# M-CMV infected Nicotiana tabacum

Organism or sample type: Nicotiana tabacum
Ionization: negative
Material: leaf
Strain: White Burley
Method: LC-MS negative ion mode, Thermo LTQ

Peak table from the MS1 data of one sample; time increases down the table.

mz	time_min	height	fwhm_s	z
164.0	0.70	2.1e4	2	-
87.0	0.71	3.3e4	3	-
279.0	0.71	1.6e4	4	1
228.1	0.71	6.6e3	3	-
128.0	0.71	2.5e4	2	-
364.1	0.71	1.5e4	2	-
121.0	0.71	9.8e3	191	-
154.1	0.72	4.3e4	2	1
299.0	0.72	1.0e4	5	-
175.0	0.72	8.9e3	9	-
103.0	0.72	8.7e3	9	-
137.0	0.72	8.3e3	5	-
153.1	0.72	7.7e3	4	-
360.6	0.72	7.7e3	5	-
134.9	0.73	6.1e4	4	-
91.0	0.73	4.8e4	4	-
283.2	0.73	9.8e3	8	-
200.9	0.73	6.4e3	7	-
260.8	0.74	3.3e4	7	-
189.1	0.74	1.3e4	2	-
355.1	0.74	1.1e4	3	-
160.9	0.75	1.8e5	8	-
114.1	0.75	1.6e4	3	-
259.0	0.75	1.2e4	3	-
129.0	0.75	1.0e4	11	-
260.2	0.75	9.3e3	7	-
415.2	0.75	3.1e4	2	1
453.3	0.75	1.0e4	3	1
253.1	0.76	1.8e4	2	-
159.1	0.77	6.9e3	5	-
158.1	0.78	1.2e4	2	-
284.1	0.79	1.2e4	3	-
144.1	0.79	7.2e3	3	-
188.0	0.81	1.5e4	2	-
173.1	0.82	2.2e4	2	-
341.1	0.82	7.0e4	2	1
422.8	0.82	7.9e3	2	-
363.0	0.82	7.1e3	2	-
222.7	0.85	2.7e4	22	-
116.1	0.86	5.2e4	2	-
